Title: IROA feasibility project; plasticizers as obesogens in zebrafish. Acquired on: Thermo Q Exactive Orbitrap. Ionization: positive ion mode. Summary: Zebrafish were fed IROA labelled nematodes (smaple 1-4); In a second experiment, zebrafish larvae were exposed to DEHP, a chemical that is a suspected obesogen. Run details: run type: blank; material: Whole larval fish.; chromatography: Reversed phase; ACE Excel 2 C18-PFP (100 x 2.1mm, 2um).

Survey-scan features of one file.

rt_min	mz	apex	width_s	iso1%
8.12	170.561	9.1e4	2	35
8.12	265.116	8.4e4	2	-
8.12	76.028	7.7e4	2	-
8.12	100.529	6.9e4	5	-
8.12	132.078	4.3e4	1	-
8.12	75.028	4.1e4	2	-
8.12	236.110	3.9e4	2	-
8.12	296.120	3.7e4	1	-
8.13	250.116	2.4e5	1	-
8.13	229.129	1.9e5	2	-
8.13	183.575	1.8e5	2	-
8.13	218.103	1.5e5	2	-
8.13	152.102	1.3e5	2	-
8.13	242.098	1.2e5	1	-
8.13	226.118	1.1e5	1	-
8.13	139.095	7.8e4	2	-
8.13	159.053	7.6e4	1	-
8.13	154.057	6.8e4	2	-
8.13	125.096	6.3e4	3	-
8.13	195.993	6.1e4	92	-
8.13	304.067	6.0e4	2	-
8.13	182.132	5.7e4	2	-
8.13	199.106	4.7e4	2	-
8.13	84.057	4.6e4	2	-
8.13	155.003	3.9e4	1	-
8.13	171.089	3.5e5	2	12
8.13	111.541	3.2e5	3	-
8.13	226.127	3.2e5	2	-
8.13	89.507	2.2e5	2	-
8.13	163.062	1.5e5	2	-
8.13	312.085	1.1e5	2	-
8.13	199.136	1.0e5	2	-
8.13	178.105	1.0e5	2	-
8.13	172.067	9.7e4	2	-
8.13	175.095	9.0e4	2	-
8.13	127.111	8.9e4	6	-
8.13	97.029	7.4e4	2	-
8.13	232.121	6.9e4	1	-
8.13	227.775	6.3e4	1	-
8.13	244.128	5.9e4	2	-
8.13	217.097	4.8e4	2	-
8.13	171.005	4.5e4	130	-
8.13	272.097	4.4e4	2	-
8.13	172.096	4.4e4	2	-
8.13	120.044	4.2e4	1	-
8.13	258.071	4.0e4	1	-
8.13	353.111	3.9e4	3	-
8.13	455.259	3.9e4	1	-
8.13	106.539	3.9e4	1	-
8.13	173.104	3.8e4	1	-
8.13	182.108	1.9e5	2	-
8.13	108.536	1.8e5	2	-
8.13	281.136	1.2e5	2	-
8.13	180.122	1.1e5	1	-
8.13	113.036	9.4e4	3	-
8.13	236.130	8.4e4	2	-
8.13	192.121	6.8e4	2	-
8.13	91.542	5.6e4	2	-
8.13	223.136	4.5e4	1	-
8.14	239.089	8.7e4	2	-
8.14	77.999	6.4e4	48	-
8.14	88.076	1.3e5	35	-
8.15	234.133	5.8e4	5	-
8.15	269.171	4.7e4	2	-
8.15	316.211	4.3e4	2	-
8.15	251.141	2.5e5	2	-
8.15	83.536	9.2e4	22	-
8.15	243.120	7.5e4	2	-
8.15	395.410	8.4e4	45	-
8.15	153.026	3.7e4	5	-
8.16	91.524	1.2e5	2	-
8.16	330.204	7.9e4	2	21
8.16	102.008	6.1e4	2	-
8.16	70.514	5.2e4	2	-
8.17	82.022	1.7e5	5	-
8.17	191.068	1.4e5	2	10
8.17	83.517	5.9e4	2	-
8.17	144.020	5.4e4	4	-
8.17	283.115	1.8e5	5	15
8.17	97.534	5.2e4	23	-
8.18	195.968	3.8e4	21	-
8.18	91.524	1.1e5	2	-
8.18	309.130	7.6e4	3	18
8.18	82.022	1.8e5	4	-
8.18	90.550	7.8e4	1	-
8.19	83.517	7.5e4	3	-
8.19	195.099	4.7e4	10	-
8.19	166.086	2.4e5	2	9
8.20	90.503	1.0e5	10	-
8.20	102.006	6.9e4	12	-
8.20	73.532	7.6e4	19	-
8.20	245.137	5.1e4	2	-
8.20	262.165	5.1e4	2	-
8.20	256.128	4.3e4	3	-
8.21	267.120	3.0e5	2	16
8.21	303.146	8.9e4	2	-
8.21	283.093	4.7e4	2	-
8.21	234.133	4.5e4	2	-
8.22	83.037	7.5e4	2	-
8.22	564.360	4.1e4	2	22
8.22	155.106	7.1e4	4	-
8.22	90.507	6.9e4	3	-
8.22	223.093	5.7e4	2	-
8.22	201.112	5.1e4	2	-
8.22	278.159	4.2e4	3	-
8.23	329.157	1.3e5	2	16
8.23	341.157	5.8e4	2	-
8.23	70.514	4.9e4	7	-
8.23	189.112	4.7e4	2	-
8.23	224.125	4.3e4	2	-
8.24	269.135	2.6e5	2	13
8.24	188.128	1.2e5	2	8
8.24	210.110	5.2e4	2	-
8.25	170.118	1.6e5	2	11
8.25	83.517	7.5e4	5	-
8.25	91.524	1.3e5	7	-
8.25	129.091	6.2e4	6	-
8.25	225.115	4.3e4	2	-
8.25	90.550	9.2e4	3	-
8.25	102.062	6.4e4	3	-
8.25	253.104	5.0e4	7	-
8.26	234.132	7.5e4	2	22
8.26	242.149	1.5e5	2	-
8.27	313.162	1.2e5	2	16
8.27	299.090	8.7e4	2	-
8.27	83.037	7.8e4	5	-
8.28	168.065	1.2e5	3	9
8.28	91.024	2.1e5	140	-
8.28	82.022	1.8e5	2	-
8.28	265.104	1.6e5	2	12
8.28	295.114	1.3e5	2	16
8.28	311.089	3.7e4	2	-
8.29	130.509	4.4e4	22	-
8.29	227.128	4.4e4	3	-
8.29	297.130	5.4e4	2	-
8.30	202.144	1.4e5	2	-
8.30	70.514	5.8e4	2	-
8.31	271.151	4.7e4	2	-
8.31	281.100	6.2e4	2	-
8.32	90.550	9.3e4	2	-
8.32	111.522	6.1e4	50	-
8.33	231.153	7.0e4	2	-
8.33	90.506	6.0e4	2	-
8.33	230.150	4.9e4	2	-
8.33	70.514	4.6e4	2	-
8.34	231.122	5.1e4	3	-
8.34	199.130	4.4e4	2	-
8.35	287.088	1.1e5	2	-
8.35	192.102	2.4e5	2	13
8.35	137.132	1.7e5	4	-
8.35	102.008	6.9e4	3	-
8.35	72.009	3.7e4	22	-
8.36	96.526	5.0e4	22	-
8.36	285.130	3.8e4	3	-
8.36	313.162	1.1e5	3	16
8.36	283.151	9.6e4	2	14
8.36	213.110	7.2e4	4	-
8.36	83.037	6.2e4	5	-
8.36	93.024	3.8e4	23	-
8.37	269.135	1.2e5	4	16
8.37	99.014	1.0e5	52	-
8.37	297.166	3.8e4	2	-
8.37	309.130	1.0e5	2	15
8.37	230.138	3.6e4	11	-
8.38	82.022	2.0e5	8	-
8.38	83.517	8.5e4	18	-
8.39	169.122	7.3e4	4	22
8.39	151.112	7.0e4	4	14
8.39	102.062	6.7e4	4	-
8.39	143.070	5.0e4	3	-
8.39	311.146	4.6e4	6	-
8.39	242.149	4.6e4	2	-
8.39	209.115	1.5e5	4	10
8.39	283.115	1.2e5	2	15
8.39	265.104	1.1e5	6	15
8.39	90.507	6.6e4	6	-
8.39	299.089	4.7e4	2	-
8.40	235.093	9.6e4	8	14
8.40	278.159	5.6e4	2	-
8.40	91.524	1.3e5	32	-
8.40	97.515	1.1e5	112	-
8.40	197.070	4.3e4	3	-
8.41	290.159	1.4e5	3	15
8.41	311.089	1.3e5	3	-
8.41	273.133	6.9e4	3	-
8.41	172.133	4.4e4	14	-
8.42	283.151	6.1e4	2	-
8.42	187.097	6.2e4	3	-
8.42	123.040	5.9e4	139	-
8.43	204.122	3.6e4	3	-
8.43	273.167	1.7e5	4	17
8.43	251.185	1.4e5	5	15
8.43	168.109	1.3e5	2	24
8.43	180.080	7.8e4	3	-
8.44	123.080	1.2e5	3	-
8.44	150.127	5.4e4	5	-
8.44	181.122	4.8e4	3	-
8.44	162.008	4.6e4	51	-
8.44	199.095	3.8e4	3	-
8.44	218.124	3.7e4	2	-
8.44	287.088	1.4e5	2	15
8.44	297.130	6.2e4	3	-
8.44	222.133	4.0e4	2	-
8.44	89.507	2.1e5	6	-
8.44	82.022	2.0e5	12	-
8.44	228.133	1.1e5	2	-
8.44	90.504	1.1e5	8	-
8.44	216.133	7.8e4	2	-
8.44	102.007	7.5e4	2	-
8.44	220.116	5.8e4	2	-
8.44	255.943	3.8e4	21	-
8.45	208.116	3.7e4	2	-
8.45	353.156	5.6e4	4	22
8.46	112.552	4.6e4	2	-
8.46	142.070	1.8e5	2	-
8.46	121.557	1.2e5	2	-
8.46	167.104	1.2e5	2	-
8.46	130.562	5.5e4	2	-
8.46	341.157	5.2e4	3	-
8.46	178.106	1.7e5	2	-
8.46	170.082	1.3e5	2	-
8.46	90.506	8.0e4	3	-
8.46	133.567	6.9e4	2	-
8.46	229.074	4.1e4	2	-
8.47	153.578	1.3e5	2	22
8.47	152.947	5.8e4	22	-
8.47	89.507	2.0e5	2	-
8.48	102.062	6.7e4	2	-
8.48	169.086	2.2e5	4	9
8.48	357.235	3.8e4	2	34
8.49	218.120	4.4e4	2	-
8.49	249.109	3.8e4	2	-
8.49	387.198	3.7e4	2	-
8.50	90.550	8.2e4	1	-
8.50	128.107	5.5e4	11	-
8.50	459.255	1.4e5	2	22
8.50	141.532	1.1e5	2	-
8.50	229.141	9.9e4	8	-
8.50	254.045	9.4e4	3	-
8.50	121.019	6.4e4	3	-
8.50	340.031	4.0e4	3	-
8.51	126.505	2.1e5	2	-
8.51	89.507	1.8e5	2	-
8.51	135.042	1.3e5	2	-
8.51	385.219	1.2e5	2	19
8.51	170.034	1.1e5	3	-
8.51	129.509	1.1e5	3	-
8.51	140.010	1.0e5	2	-
8.51	148.039	7.4e4	3	-
8.51	353.156	6.2e4	3	-
8.51	114.019	5.1e4	2	-
8.51	201.050	5.0e4	2	-
8.51	217.997	4.7e4	3	-
8.51	221.999	4.2e4	2	-
8.51	175.013	3.5e5	2	13
8.51	153.018	2.1e5	2	10
8.51	305.029	2.1e5	2	11
8.51	505.132	1.8e5	2	28
8.51	130.024	1.8e5	2	-
8.51	257.008	1.7e5	3	-
8.51	125.023	1.6e5	2	-
8.51	405.081	1.5e5	2	15
8.51	117.500	1.5e5	2	-
8.51	228.990	1.3e5	2	-
8.51	285.521	1.3e5	2	25
8.51	489.170	1.3e5	1	22
8.51	107.013	8.8e4	2	-
8.51	738.220	8.4e4	2	28
8.51	108.494	6.8e4	2	-
8.51	276.951	5.2e4	2	-
8.51	157.061	5.1e4	2	-
8.51	128.028	4.5e4	2	-
8.51	527.113	4.5e4	2	-
8.51	135.510	3.9e4	2	-
8.51	313.552	3.9e4	1	-
8.51	297.093	3.7e4	2	-
8.51	104.523	3.7e4	2	-
8.51	156.026	3.7e4	1	-
8.51	138.514	3.4e5	2	-
8.51	147.018	3.1e5	2	-
8.51	313.070	2.8e5	3	13
8.51	190.002	1.6e5	2	-
8.51	158.526	1.1e5	2	-
8.51	207.158	9.1e4	9	-
8.51	272.053	8.5e4	2	-
8.51	136.531	8.3e4	2	-
8.51	278.060	7.9e4	3	-
8.51	143.106	7.4e4	4	-
8.51	125.096	6.4e4	8	-
8.51	231.028	5.6e4	3	-
8.51	108.536	5.3e4	4	-
8.51	511.152	5.1e4	2	-
8.51	233.992	3.9e4	2	-
8.51	243.122	3.8e4	4	-
8.52	318.049	9.8e4	3	-
8.52	70.028	7.1e4	2	-
8.52	292.174	6.2e4	3	-
8.52	329.042	4.7e4	2	-
8.52	331.079	4.4e4	3	-
8.52	278.159	1.5e5	3	-
8.52	260.148	5.3e4	2	-
8.52	169.050	4.3e4	2	-
8.52	306.190	1.5e5	3	16
8.52	181.084	4.3e4	3	-
8.53	147.030	5.0e4	191	-
8.53	329.157	9.9e4	2	15
8.53	97.065	4.1e4	5	-
8.54	115.075	1.6e5	4	-
8.54	299.089	6.9e4	2	-
8.54	253.104	5.9e4	5	-
8.54	143.070	4.0e4	3	-
8.54	211.095	4.7e4	5	-
8.54	345.152	3.9e4	2	-
8.55	89.507	1.9e5	3	-
8.55	285.130	1.5e5	2	12
8.55	77.999	6.3e4	34	-
8.55	96.526	5.2e4	89	-
8.55	363.237	4.6e4	4	-
8.56	139.075	8.7e4	4	-
8.56	277.067	3.7e4	3	-
8.57	136.544	1.6e5	3	-
8.57	83.536	9.0e4	8	-
8.57	102.062	7.0e4	3	-
8.57	129.091	6.5e4	6	-
8.57	256.164	4.0e4	2	-
8.57	254.069	3.9e4	3	-
8.57	148.052	3.4e5	3	-
8.57	175.096	2.1e5	3	9
8.57	70.514	5.4e4	12	-
8.57	224.125	5.0e4	2	-
8.57	220.116	3.8e4	2	-
8.58	90.549	1.1e5	27	-
8.58	228.133	1.0e5	2	-
8.58	94.521	5.5e4	113	-
8.58	148.553	4.1e4	3	-
8.58	89.507	2.1e5	5	-
8.58	235.094	1.4e5	3	10
8.58	213.112	1.3e5	3	-
8.59	156.042	1.8e5	88	-
8.59	102.006	8.0e4	7	-
8.59	269.135	7.2e4	5	-
8.60	90.550	8.1e4	2	-
8.60	218.984	4.7e4	88	-
8.60	311.088	5.4e4	2	-
8.61	295.114	1.5e5	2	9
8.61	83.037	6.7e4	11	-
8.61	290.159	5.4e4	2	-
8.61	313.162	1.9e5	3	17
8.61	73.532	7.9e4	8	-
8.62	142.123	7.8e4	3	-
8.62	225.111	4.0e4	4	-
8.62	265.104	7.3e4	4	-
8.63	183.141	5.1e4	2	-
8.63	138.055	4.2e4	2	-
8.64	228.133	8.2e4	2	-
8.64	213.621	5.8e4	2	-
8.64	209.611	4.9e4	2	36
8.64	217.622	3.7e4	2	-
8.64	222.134	3.3e5	2	-
8.64	218.124	3.1e5	2	25
8.64	82.022	1.8e5	2	-
8.64	214.115	8.7e4	2	47
8.64	220.116	4.3e4	2	-
8.64	221.632	6.3e4	2	-
8.64	168.109	4.7e4	3	-
8.65	125.132	3.7e4	2	-
8.65	102.063	6.8e4	2	-
8.65	363.237	6.8e4	2	20
8.66	287.088	9.3e4	2	17
8.66	181.122	7.3e4	3	12
8.66	355.172	5.7e4	3	-
8.66	266.160	4.1e4	2	-
8.67	190.071	3.1e5	4	-
8.67	89.507	2.2e5	10	-
8.67	90.503	9.9e4	10	-
8.67	144.032	7.2e4	5	-
8.67	177.040	6.9e4	4	-
8.67	150.044	5.7e4	4	-
8.67	294.191	4.5e4	2	-
8.67	131.533	4.2e4	1	-
8.67	132.523	4.1e4	3	-
8.67	168.055	3.7e4	3	-
8.67	341.157	9.6e4	2	22
8.69	192.122	4.8e4	2	-
8.69	313.162	4.0e4	2	-
8.69	349.114	8.4e4	3	20
8.69	345.131	6.9e4	2	-
8.69	305.123	4.0e4	2	-
8.70	324.200	4.8e4	2	-
8.70	125.059	4.3e4	4	-
8.70	146.096	4.0e4	4	-
8.70	283.115	2.7e5	2	13
8.70	278.159	1.0e5	2	-
8.70	271.152	8.8e4	3	-
8.71	115.075	1.2e5	4	-
8.71	299.089	7.1e4	3	16
8.71	297.130	6.0e4	5	10
8.71	295.150	4.6e4	3	-
8.71	146.151	3.7e4	8	-
8.72	199.612	2.2e5	2	15
